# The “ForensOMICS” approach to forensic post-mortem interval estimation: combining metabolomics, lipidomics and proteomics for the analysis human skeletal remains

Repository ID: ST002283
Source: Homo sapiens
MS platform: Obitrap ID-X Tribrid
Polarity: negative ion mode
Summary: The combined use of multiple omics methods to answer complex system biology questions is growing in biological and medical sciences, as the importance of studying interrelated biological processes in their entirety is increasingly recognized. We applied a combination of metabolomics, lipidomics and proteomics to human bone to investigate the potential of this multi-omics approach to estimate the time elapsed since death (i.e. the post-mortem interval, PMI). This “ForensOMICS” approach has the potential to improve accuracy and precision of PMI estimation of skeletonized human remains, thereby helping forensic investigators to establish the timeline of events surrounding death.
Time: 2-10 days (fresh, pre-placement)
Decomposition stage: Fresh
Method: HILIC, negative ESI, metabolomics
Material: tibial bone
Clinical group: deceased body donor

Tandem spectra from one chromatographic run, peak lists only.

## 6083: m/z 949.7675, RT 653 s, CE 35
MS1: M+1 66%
{"peakList": [[706.0906,78],[685.9296,83],[654.6291,72],[591.5571,84],[533.9636,75],[504.3933,89],[491.4422,84],[368.4084,87],[269.9638,100],[149.1488,56],[128.8983,48],[128.8243,52],[117.8817,44],[95.0410,45]]}

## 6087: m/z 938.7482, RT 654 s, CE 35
{"peakList": [[892.6219,100],[744.4926,8],[635.1492,7],[263.1331,7],[238.1450,7],[185.9272,5],[178.0063,6],[157.9017,5]]}

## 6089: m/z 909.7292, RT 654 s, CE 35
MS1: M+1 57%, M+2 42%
{"peakList": [[512.6524,100],[509.8951,76],[497.9857,92],[459.2457,73],[193.2010,65],[183.9823,70],[176.1530,70],[158.0767,62],[141.1350,58],[132.0696,49],[129.1202,56],[102.1063,40],[94.9102,35]]}

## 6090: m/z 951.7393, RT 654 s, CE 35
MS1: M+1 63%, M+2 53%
{"peakList": [[819.5840,100],[805.0624,66],[711.3313,69],[513.4946,79],[372.3959,64],[372.2761,67],[173.0303,60],[135.9428,52],[127.8451,45],[120.8557,49],[116.8542,44]]}

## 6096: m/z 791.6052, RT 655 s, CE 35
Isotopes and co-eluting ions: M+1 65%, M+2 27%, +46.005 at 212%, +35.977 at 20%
{"peakList": [[745.5988,66],[655.5499,100],[651.1389,11],[627.5186,31],[497.6637,9],[336.3110,9],[225.8959,9],[155.0787,7],[110.0255,6]]}

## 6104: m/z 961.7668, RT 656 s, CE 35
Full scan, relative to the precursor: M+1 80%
{"peakList": [[859.9124,98],[809.8811,100],[555.7220,95],[489.3043,98],[422.1428,96],[345.8329,87],[329.3413,74],[133.9790,56],[119.0451,57]]}

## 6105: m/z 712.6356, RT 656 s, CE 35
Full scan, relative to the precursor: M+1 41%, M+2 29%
{"peakList": [[455.8103,50],[406.9914,46],[304.9143,100],[255.0361,45],[241.1573,48],[130.8741,41]]}

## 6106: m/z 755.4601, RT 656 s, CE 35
{"peakList": [[709.6866,45],[709.4539,62],[658.0409,19],[619.4022,38],[587.8377,19],[577.3576,100],[499.3104,25],[411.2406,20],[384.9909,18],[360.8860,16],[190.7765,15],[109.0021,12],[85.9021,9]]}

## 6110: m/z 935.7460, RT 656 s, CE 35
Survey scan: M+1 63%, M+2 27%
{"peakList": [[843.5673,100],[802.8923,85],[719.1047,75],[698.7363,79],[457.3935,82],[310.8269,89],[190.0718,77],[172.8510,65],[148.8698,65],[123.1442,53],[116.8824,57]]}

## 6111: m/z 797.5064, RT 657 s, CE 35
{"peakList": [[751.5020,75],[619.4035,100],[351.2702,14],[276.2227,15],[274.9453,15],[188.1211,14],[167.9596,14],[160.9580,11],[150.1368,10],[143.1614,10],[110.0571,8],[104.9046,7],[90.0853,8]]}

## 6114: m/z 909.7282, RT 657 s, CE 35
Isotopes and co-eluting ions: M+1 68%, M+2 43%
{"peakList": [[655.9080,82],[443.8172,100],[359.7526,92],[253.8181,92],[204.8118,90],[173.9062,63],[161.2045,72],[114.0264,54],[113.9899,60]]}

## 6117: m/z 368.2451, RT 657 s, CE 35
{"peakList": [[324.0917,100],[296.0970,64],[224.0760,42],[136.1664,26],[117.9251,22],[85.1063,23],[72.0409,21]]}

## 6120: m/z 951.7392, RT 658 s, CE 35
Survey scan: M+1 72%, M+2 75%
{"peakList": [[793.4535,96],[718.0690,100],[664.8348,89],[648.4449,92],[402.2831,80],[259.8582,78],[133.9676,63],[114.9989,56],[103.9359,41],[103.8517,43]]}

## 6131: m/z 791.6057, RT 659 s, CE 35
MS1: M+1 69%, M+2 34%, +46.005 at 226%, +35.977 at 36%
{"peakList": [[777.0906,10],[745.6012,81],[745.3969,19],[735.6938,12],[729.5687,13],[655.5502,100],[627.5185,36],[626.6716,12],[495.4334,12],[310.8351,10],[296.9482,11],[223.8089,10],[185.0882,11],[178.0670,10]]}

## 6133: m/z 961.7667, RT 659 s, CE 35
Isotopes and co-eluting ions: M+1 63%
{"peakList": [[645.2537,100],[229.2645,95],[211.8681,94],[186.1039,82],[110.1239,55]]}

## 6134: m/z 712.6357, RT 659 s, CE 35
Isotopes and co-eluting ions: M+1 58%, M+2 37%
{"peakList": [[710.7045,39],[520.8627,37],[322.3155,33],[304.9147,100],[275.7325,30],[174.9560,83],[154.9406,31],[142.0940,39]]}

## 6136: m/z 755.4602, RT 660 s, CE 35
{"peakList": [[741.1910,32],[709.4556,80],[634.5715,26],[619.4058,48],[587.8513,31],[577.3583,100],[496.3061,29],[470.0682,29],[113.0112,15],[109.9225,19],[103.1012,17]]}

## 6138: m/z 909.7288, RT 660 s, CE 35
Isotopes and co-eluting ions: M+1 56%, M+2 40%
{"peakList": [[673.1989,87],[518.1741,97],[477.7269,100],[396.4695,91],[195.2413,72],[190.0118,83],[171.8561,72],[156.9355,73]]}

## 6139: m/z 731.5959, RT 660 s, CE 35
{"peakList": [[731.6011,43],[685.4386,100],[595.3873,33],[553.3413,60],[469.4839,18],[463.2899,34],[462.2894,41],[461.3072,83],[398.9281,17],[396.9278,14],[388.2080,14],[368.3956,17],[328.2031,18],[225.2815,17]]}

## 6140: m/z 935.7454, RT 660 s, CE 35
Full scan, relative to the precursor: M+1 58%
{"peakList": [[647.8721,100],[587.3760,82],[198.7805,74],[171.9782,64],[128.9031,50],[127.1431,55],[114.1343,51],[109.9312,43],[96.0583,43]]}

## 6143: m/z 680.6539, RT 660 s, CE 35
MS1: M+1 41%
{"peakList": [[643.6887,89],[572.1166,100],[542.4061,97],[534.3992,96],[524.1255,87],[399.7274,83],[368.0814,87],[286.6965,86],[261.2282,92],[224.1097,76]]}

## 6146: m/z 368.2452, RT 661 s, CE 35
{"peakList": [[346.3574,26],[324.0921,100],[296.0967,42],[224.0763,53],[199.0444,27],[169.0471,22],[117.1465,21],[88.9473,21]]}

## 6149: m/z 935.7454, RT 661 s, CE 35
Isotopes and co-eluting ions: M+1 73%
{"peakList": [[891.6199,100],[759.5225,10],[596.0888,8],[464.3055,6],[166.8976,5],[111.0241,4],[101.0777,4],[96.9577,4],[96.8580,3]]}

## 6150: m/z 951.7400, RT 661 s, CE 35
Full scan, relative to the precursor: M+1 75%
{"peakList": [[660.6864,100],[647.2902,99],[483.2834,91],[474.0751,94],[371.8405,99],[356.1199,91],[203.7764,76],[190.7804,86],[135.9892,68]]}

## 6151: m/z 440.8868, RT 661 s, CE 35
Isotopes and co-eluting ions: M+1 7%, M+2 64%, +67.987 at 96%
{"peakList": [[358.8922,5],[304.9127,89],[244.2041,4],[213.0470,5],[174.9552,100],[146.9603,31],[97.9402,5],[71.0264,5],[69.0331,5]]}

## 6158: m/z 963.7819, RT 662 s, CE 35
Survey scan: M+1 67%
{"peakList": [[825.5022,100],[666.0922,81],[384.7604,73],[280.9708,81],[236.9559,87],[204.7958,75],[116.0744,60],[110.0341,47],[99.0788,42],[98.9851,40]]}

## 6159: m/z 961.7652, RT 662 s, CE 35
{"peakList": [[796.0159,100],[367.8009,80],[356.3065,78],[190.9774,65],[148.1805,73],[125.9007,52],[119.1264,49],[116.0633,50]]}

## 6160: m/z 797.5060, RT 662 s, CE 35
{"peakList": [[761.3300,11],[751.4988,41],[619.4044,100],[600.3310,12],[422.1189,11],[309.3636,11],[295.6933,10],[268.0717,11],[265.0323,10],[128.8663,9],[120.8969,8],[109.0723,6]]}

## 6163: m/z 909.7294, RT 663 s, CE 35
{"peakList": [[813.9661,100],[761.9966,88],[477.2046,86],[374.9126,82],[349.7586,85],[290.1272,89],[187.1020,89],[171.8459,87],[104.8524,46],[104.0706,65],[98.8874,39],[93.0796,47]]}

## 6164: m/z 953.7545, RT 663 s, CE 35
{"peakList": [[951.5542,96],[847.6139,100],[623.5829,96],[411.0629,87],[228.7521,90],[119.9508,72]]}

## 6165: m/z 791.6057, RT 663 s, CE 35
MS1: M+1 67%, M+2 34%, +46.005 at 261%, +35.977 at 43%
{"peakList": [[745.5997,41],[737.6808,14],[660.9811,13],[655.5500,100],[627.5185,40],[511.5937,12],[402.2804,12],[250.7454,11],[158.0168,10],[138.8233,9],[135.9163,8],[105.0752,7],[98.0380,6],[89.1167,6]]}

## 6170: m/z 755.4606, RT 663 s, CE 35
{"peakList": [[709.4536,100],[619.4055,57],[577.3586,74],[557.1448,31],[465.5500,30],[416.0006,33],[324.3806,35],[228.7982,28],[209.8877,26],[173.0673,25],[131.9375,23],[116.9046,21],[114.0970,17]]}

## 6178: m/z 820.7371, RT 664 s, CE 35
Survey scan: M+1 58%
{"peakList": [[642.5407,100],[549.8815,81],[408.8046,76],[314.8634,70],[275.1946,79],[255.2312,76],[252.7921,69],[197.0276,62]]}

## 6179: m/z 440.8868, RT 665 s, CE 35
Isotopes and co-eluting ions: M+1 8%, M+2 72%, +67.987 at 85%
{"peakList": [[413.5084,6],[396.0255,7],[346.8346,6],[304.9127,84],[303.1911,5],[292.9937,6],[228.1116,5],[218.1820,6],[174.9552,100],[172.2219,6],[172.2122,5],[146.9603,34],[105.9017,5]]}

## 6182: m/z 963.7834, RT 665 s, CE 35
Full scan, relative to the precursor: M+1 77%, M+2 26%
{"peakList": [[796.5681,96],[794.5547,100],[609.3773,70],[513.1730,79],[487.8957,67],[288.2033,58],[226.0972,57],[109.9544,54],[104.9146,35]]}

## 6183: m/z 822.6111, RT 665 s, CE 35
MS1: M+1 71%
{"peakList": [[595.6631,100],[511.0238,97],[253.0255,72],[232.9610,76],[188.8175,62],[161.8717,66],[126.1126,52],[108.8676,52]]}

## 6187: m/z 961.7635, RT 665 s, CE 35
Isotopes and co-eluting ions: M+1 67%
{"peakList": [[868.5187,86],[714.8770,84],[370.7643,85],[343.6952,73],[269.0048,83],[266.9739,100],[204.9721,73],[122.9155,68],[116.0048,61],[108.0336,52]]}

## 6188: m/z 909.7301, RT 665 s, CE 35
{"peakList": [[573.6856,100],[491.1473,93],[441.4959,96],[435.9787,87],[372.0345,91],[284.7325,90],[198.1444,78],[156.1773,66],[133.1678,79],[110.0735,50],[108.9867,51]]}

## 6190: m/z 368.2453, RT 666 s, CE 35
{"peakList": [[352.6872,25],[324.0916,100],[296.0969,58],[286.0904,22],[260.8547,21],[224.0765,43],[199.0443,25],[164.8790,22],[142.0190,22]]}

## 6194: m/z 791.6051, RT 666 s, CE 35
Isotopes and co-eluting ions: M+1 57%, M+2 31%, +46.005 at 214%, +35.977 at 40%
{"peakList": [[745.5994,63],[745.4011,9],[699.5571,12],[655.5500,100],[627.5177,29],[545.4482,7],[530.8386,6],[475.7127,8],[354.6858,8],[323.1902,7],[261.9765,7],[257.1989,6],[205.0228,6],[199.1335,6]]}

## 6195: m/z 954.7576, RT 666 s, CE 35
{"peakList": [[908.6432,100],[890.6351,5],[801.5729,8],[785.5692,4],[776.5464,33],[715.0364,4],[676.7307,4],[487.7852,3],[364.6824,3],[361.2219,3],[286.1469,3]]}

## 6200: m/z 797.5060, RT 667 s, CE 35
{"peakList": [[751.5013,96],[619.4047,100],[439.0744,12],[303.2521,14],[239.1467,11],[193.1809,10],[190.1053,12],[185.8020,10],[158.9832,11],[103.8552,6]]}

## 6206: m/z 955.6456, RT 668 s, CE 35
{"peakList": [[910.6446,100],[820.5825,33],[819.5641,9],[778.5444,36],[431.3442,9],[253.8898,7],[235.1999,8],[190.9867,8],[121.1431,6]]}

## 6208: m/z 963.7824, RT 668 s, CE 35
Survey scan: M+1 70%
{"peakList": [[815.0112,93],[464.7238,94],[438.4099,96],[372.3168,100],[268.9855,91],[265.7033,87],[218.2329,74],[152.9704,60],[136.0621,63],[110.0122,53]]}

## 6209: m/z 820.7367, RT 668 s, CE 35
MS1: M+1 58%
{"peakList": [[638.8257,100],[568.8281,83],[480.5779,84],[312.0932,100],[203.1057,73],[149.0841,70],[100.0290,46]]}

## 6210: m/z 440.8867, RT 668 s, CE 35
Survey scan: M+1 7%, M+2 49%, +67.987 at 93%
{"peakList": [[304.9126,77],[174.9552,100],[166.9451,6],[146.9605,34],[126.8945,6],[118.9827,7],[108.9864,7],[76.1029,6],[75.0512,6]]}

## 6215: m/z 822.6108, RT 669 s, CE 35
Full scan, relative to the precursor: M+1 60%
{"peakList": [[623.6712,98],[498.6088,100],[373.3243,93],[308.1892,94],[156.1519,71],[147.1440,66],[113.8631,58],[88.9408,47]]}

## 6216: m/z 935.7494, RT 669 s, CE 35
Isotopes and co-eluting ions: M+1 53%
{"peakList": [[869.6592,87],[798.6971,90],[705.7711,85],[606.9367,88],[497.2236,83],[311.7990,82],[272.7627,72],[220.7644,81],[214.0771,78],[212.9431,67],[179.0535,81],[168.0475,69],[156.9098,77],[139.1209,100]]}

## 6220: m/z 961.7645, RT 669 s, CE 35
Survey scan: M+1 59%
{"peakList": [[883.5632,82],[848.5735,78],[638.3196,76],[624.2530,87],[564.4707,100],[239.1055,63],[207.1303,66],[181.9225,68],[161.9715,50],[157.0568,51],[144.1200,47],[143.1502,55],[132.8955,46]]}

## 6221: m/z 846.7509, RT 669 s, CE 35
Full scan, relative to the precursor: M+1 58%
{"peakList": [[692.6265,100],[503.9890,98],[388.9718,98],[340.3273,83],[279.2302,100],[173.0240,77],[126.9954,63],[111.0857,54]]}

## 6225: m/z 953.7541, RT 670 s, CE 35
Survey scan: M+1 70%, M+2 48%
{"peakList": [[715.0925,85],[533.4936,99],[272.7849,100],[191.9666,68],[143.1682,73],[126.0105,72],[118.1528,58]]}

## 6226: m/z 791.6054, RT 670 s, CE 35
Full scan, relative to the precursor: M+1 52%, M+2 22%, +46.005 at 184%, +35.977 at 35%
{"peakList": [[746.6021,100],[656.5527,100],[655.5494,17],[628.5234,31],[416.9189,15],[303.0775,15],[278.7344,15],[257.7223,14],[210.9340,15],[126.8848,10],[91.0487,8],[86.9759,8]]}

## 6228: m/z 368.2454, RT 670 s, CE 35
{"peakList": [[324.0918,100],[296.0970,59],[290.1919,23],[237.1448,21],[224.0759,54],[199.0450,30],[157.0983,23],[114.1445,24],[84.0200,21],[68.8959,21]]}

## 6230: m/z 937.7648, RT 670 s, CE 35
{"peakList": [[891.6203,100],[805.5383,6],[801.5695,6],[759.5207,7],[590.4021,6],[365.3586,5],[259.7264,5],[245.0045,5],[212.0355,5],[204.0286,5],[158.0628,4],[134.8430,4],[129.8948,4],[119.8507,3]]}

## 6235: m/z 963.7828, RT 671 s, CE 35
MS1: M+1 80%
{"peakList": [[926.9735,90],[842.8649,84],[715.0096,80],[640.2360,88],[605.9513,66],[569.1365,81],[554.3716,78],[537.4868,69],[533.0792,71],[454.2469,100],[337.0767,72],[318.2771,79],[197.7645,82],[179.8960,76]]}

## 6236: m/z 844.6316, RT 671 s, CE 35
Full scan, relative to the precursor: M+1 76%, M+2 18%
{"peakList": [[818.0082,77],[688.4219,84],[627.5201,100],[582.7565,83],[190.2062,74],[146.0070,60],[118.8550,62],[99.1016,45]]}

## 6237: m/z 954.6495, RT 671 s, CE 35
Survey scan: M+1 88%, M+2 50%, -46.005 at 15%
{"peakList": [[909.6466,100],[849.5620,5],[819.5803,28],[777.5434,44],[776.5505,5],[647.8214,4],[367.2388,5]]}

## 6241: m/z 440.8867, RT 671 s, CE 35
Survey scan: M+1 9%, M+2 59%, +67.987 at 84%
{"peakList": [[304.9125,92],[239.7652,7],[205.1483,6],[174.9551,100],[172.8927,6],[168.9192,6],[160.1729,7],[146.9604,36]]}

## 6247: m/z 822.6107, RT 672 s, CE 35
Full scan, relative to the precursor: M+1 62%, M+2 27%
{"peakList": [[706.0157,100],[657.2750,94],[487.1742,84],[404.4635,80],[305.7544,84],[260.7863,74],[228.1425,75],[153.9083,64],[113.9915,58],[91.9044,52]]}

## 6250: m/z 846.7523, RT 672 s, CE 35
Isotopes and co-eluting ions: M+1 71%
{"peakList": [[830.5345,85],[687.8622,100],[389.0098,83],[347.2188,84],[319.1821,81],[271.9693,86],[199.9340,92],[176.8026,83],[121.1076,54],[100.0336,52]]}

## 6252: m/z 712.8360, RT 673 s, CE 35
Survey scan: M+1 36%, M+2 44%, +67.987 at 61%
{"peakList": [[683.6755,26],[440.8887,32],[380.1117,22],[372.9009,54],[304.9146,100],[222.1024,21],[213.0307,25],[201.1383,23],[174.9564,76],[126.0808,20],[109.0180,20],[105.1064,20],[90.9904,19]]}

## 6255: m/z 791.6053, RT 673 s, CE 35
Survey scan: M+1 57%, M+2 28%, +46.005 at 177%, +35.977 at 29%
{"peakList": [[745.5990,63],[676.2839,8],[655.5498,100],[645.3516,8],[627.5178,24],[569.3973,8],[476.3452,8],[420.8283,7],[415.2717,8],[312.2108,7],[305.6956,7],[224.9556,6],[211.9797,7],[152.9353,6]]}

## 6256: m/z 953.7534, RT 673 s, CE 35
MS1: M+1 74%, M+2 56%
{"peakList": [[902.9896,100],[720.4739,90],[474.8437,89],[382.3372,83],[296.1200,79],[288.7932,77],[114.1553,61]]}

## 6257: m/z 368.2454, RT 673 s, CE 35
{"peakList": [[347.0874,34],[324.0919,100],[296.0970,56],[243.2868,35],[224.0764,88],[222.9101,35],[107.8917,38],[68.9033,35],[66.8855,40]]}

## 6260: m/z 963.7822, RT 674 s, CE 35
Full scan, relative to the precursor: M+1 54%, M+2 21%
{"peakList": [[886.8336,73],[820.0936,82],[794.5529,100],[671.5273,81],[579.8679,75],[412.7183,76],[304.9128,69],[302.1172,72],[216.0842,70],[161.1049,60],[134.1692,50],[125.8292,51],[124.9512,45],[112.9475,49]]}

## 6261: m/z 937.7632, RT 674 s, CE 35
{"peakList": [[927.1021,6],[891.6196,100],[759.5238,7],[413.3649,5],[358.2069,5],[355.1145,5],[337.8031,5],[237.8687,6],[169.9079,4],[138.1548,4]]}

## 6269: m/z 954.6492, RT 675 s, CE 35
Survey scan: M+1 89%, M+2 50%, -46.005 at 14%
{"peakList": [[910.6463,100],[863.5865,9],[850.5809,10],[820.5825,27],[784.2086,9],[778.5424,42],[777.5415,11],[706.1950,10],[672.1606,8],[618.8605,11],[554.2839,9],[370.0349,8],[366.6593,9],[248.0895,8]]}

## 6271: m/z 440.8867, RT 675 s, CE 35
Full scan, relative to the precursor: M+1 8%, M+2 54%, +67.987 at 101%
{"peakList": [[371.0263,5],[304.9333,7],[304.9126,80],[178.0178,5],[174.9552,100],[173.9497,5],[171.0949,5],[148.0310,5],[146.9604,32]]}

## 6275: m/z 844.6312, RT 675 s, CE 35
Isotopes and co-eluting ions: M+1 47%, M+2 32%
{"peakList": [[825.2188,88],[627.5191,100],[423.3326,76],[404.1524,71],[344.2336,70],[321.8651,77],[285.9285,64],[258.0446,75],[231.0336,66],[158.0122,62],[132.8355,52],[129.0477,59],[120.0209,52],[103.8638,44]]}

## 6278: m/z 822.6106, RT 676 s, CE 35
{"peakList": [[777.5346,100],[473.9131,11],[380.3299,11],[335.0919,11],[332.0046,11],[147.9097,8],[144.9371,10],[123.9872,7],[111.1158,7],[100.0503,7]]}

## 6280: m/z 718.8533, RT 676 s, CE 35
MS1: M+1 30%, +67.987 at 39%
{"peakList": [[672.3612,29],[533.9536,21],[533.6199,23],[520.0981,20],[514.9581,18],[471.6540,21],[446.9025,22],[403.4471,19],[378.9176,27],[310.9307,31],[271.9499,20],[242.9429,33],[174.9565,100],[159.9042,20]]}

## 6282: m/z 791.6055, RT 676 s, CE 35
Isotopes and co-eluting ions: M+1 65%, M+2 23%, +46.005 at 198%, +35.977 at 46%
{"peakList": [[758.0687,10],[745.5995,98],[745.3993,12],[699.5551,17],[655.5502,100],[627.5195,35],[528.6057,9],[512.2714,8],[450.9987,9],[415.9117,9],[406.6939,9],[273.9440,9],[247.0352,8],[207.8139,8]]}

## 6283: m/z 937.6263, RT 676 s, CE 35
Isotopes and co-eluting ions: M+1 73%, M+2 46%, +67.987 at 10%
{"peakList": [[892.6219,100],[876.5831,10],[760.5250,13],[583.9382,8],[558.9443,9],[414.9167,8],[260.1611,8],[133.0514,5],[114.8388,5],[104.0679,4]]}

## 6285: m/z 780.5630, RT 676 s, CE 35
{"peakList": [[702.6486,74],[523.6962,68],[403.7254,70],[393.8916,70],[387.8925,67],[304.9122,100],[231.2286,63],[230.2906,65],[174.9555,96],[124.8499,45]]}

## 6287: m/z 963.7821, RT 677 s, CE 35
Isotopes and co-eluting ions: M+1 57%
{"peakList": [[579.2389,90],[501.3494,91],[301.2391,91],[197.9860,91],[171.1251,100],[143.9416,66],[124.0063,66],[116.0116,52],[113.9232,53],[106.9386,49]]}

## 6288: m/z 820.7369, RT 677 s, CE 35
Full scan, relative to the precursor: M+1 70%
{"peakList": [[774.6423,75],[694.0709,65],[608.3190,70],[375.0824,79],[255.2322,100],[169.8182,62],[115.9937,41],[97.0455,31],[97.0235,32]]}

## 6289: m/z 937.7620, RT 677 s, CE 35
{"peakList": [[891.6199,100],[875.5891,7],[740.2478,5],[563.8502,6],[395.9659,4],[307.1661,4],[301.6709,5],[300.2941,5],[269.8067,5],[183.7898,4],[172.9767,5],[125.9408,3],[108.1139,3]]}

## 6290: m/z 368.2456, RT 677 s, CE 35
{"peakList": [[324.0921,100],[296.0965,64],[268.0650,28],[252.8511,24],[225.2591,26],[224.0759,54],[143.9109,29],[63.0438,24]]}

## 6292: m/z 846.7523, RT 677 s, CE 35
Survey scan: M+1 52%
{"peakList": [[677.5908,44],[566.6144,53],[481.9548,55],[396.3785,49],[281.2464,100],[239.9696,40],[228.8923,41],[165.0914,37],[140.9192,35],[140.0478,32],[127.9801,29],[90.0754,23],[89.8724,23]]}

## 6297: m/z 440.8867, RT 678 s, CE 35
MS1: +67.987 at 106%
{"peakList": [[383.8337,9],[345.3436,8],[309.2521,7],[304.9125,100],[256.0843,6],[239.9560,8],[174.9552,97],[146.9604,38],[107.8741,7]]}

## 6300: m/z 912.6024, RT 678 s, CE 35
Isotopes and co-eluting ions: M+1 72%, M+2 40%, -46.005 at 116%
{"peakList": [[866.5969,100],[776.5479,22],[745.5088,6],[658.3130,5],[538.6475,5],[510.2796,6],[472.3058,6],[264.9111,6],[244.8981,5],[167.0096,5],[163.8368,5],[141.9378,4],[140.9509,4],[116.0659,3]]}

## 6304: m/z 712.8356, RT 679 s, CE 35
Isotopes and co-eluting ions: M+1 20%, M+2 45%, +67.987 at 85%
{"peakList": [[671.5623,18],[600.7625,20],[579.1616,20],[389.1032,22],[372.9012,28],[320.2655,24],[305.3511,19],[304.9147,100],[295.0558,18],[294.9608,18],[174.9563,58],[145.9648,16],[115.9272,16]]}

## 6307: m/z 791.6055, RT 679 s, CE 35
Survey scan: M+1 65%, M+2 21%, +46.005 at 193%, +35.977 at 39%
{"peakList": [[755.2888,10],[755.2175,10],[745.5992,64],[745.3962,13],[739.7728,10],[655.5493,100],[627.5191,26],[625.5795,10],[413.0798,9],[381.9967,10],[295.1111,10],[246.7288,9],[144.8986,7],[123.9062,7]]}

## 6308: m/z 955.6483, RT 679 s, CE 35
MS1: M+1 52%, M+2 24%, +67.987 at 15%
{"peakList": [[909.6464,100],[891.6265,6],[819.5823,29],[804.3774,4],[777.5431,45],[718.8972,4],[701.2206,4],[283.2493,5],[246.1911,3],[192.1297,3],[135.1285,3]]}

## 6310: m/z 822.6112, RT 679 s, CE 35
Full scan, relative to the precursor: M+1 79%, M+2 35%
{"peakList": [[736.6243,91],[479.5703,98],[476.2794,100],[385.6738,89],[196.0224,79],[182.9831,67],[136.1330,62],[135.0907,82]]}

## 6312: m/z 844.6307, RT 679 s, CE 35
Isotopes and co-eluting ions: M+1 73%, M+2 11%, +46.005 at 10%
{"peakList": [[831.3948,64],[668.8524,62],[627.5170,100],[429.9940,59],[399.0151,55],[359.8703,62],[331.3831,59],[291.0193,56],[236.0185,57],[176.8038,51],[173.8753,53],[144.1850,41],[133.0102,45],[120.8989,39]]}

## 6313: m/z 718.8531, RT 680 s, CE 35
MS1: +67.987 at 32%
{"peakList": [[708.6526,32],[672.3651,40],[572.6953,31],[540.2666,30],[414.8339,27],[396.7267,28],[378.9195,41],[375.9695,37],[374.0792,28],[310.9315,40],[242.9432,34],[174.9566,100]]}

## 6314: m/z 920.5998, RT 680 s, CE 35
{"peakList": [[874.7022,45],[742.6064,100],[741.6038,22]]}

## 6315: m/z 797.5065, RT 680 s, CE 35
{"peakList": [[769.1021,35],[751.5010,100],[627.5214,47],[619.4031,100],[547.7815,35],[441.2513,38],[275.1297,37],[214.2152,31],[213.0546,30],[207.9041,28],[120.9716,23],[116.0072,26]]}

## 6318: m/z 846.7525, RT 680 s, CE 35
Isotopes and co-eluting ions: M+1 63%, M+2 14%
{"peakList": [[649.9245,45],[426.1736,44],[314.3633,40],[281.2472,100],[241.8711,41],[205.1939,37],[142.0283,32],[111.0315,27]]}

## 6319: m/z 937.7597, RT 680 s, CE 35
{"peakList": [[891.6199,100],[801.5704,10],[774.1747,6],[759.5233,9],[743.4951,9],[647.8682,6],[457.2906,5],[446.5060,5],[407.6893,5],[143.8262,3],[136.8935,4],[131.0166,3],[99.0717,3],[99.0685,3]]}
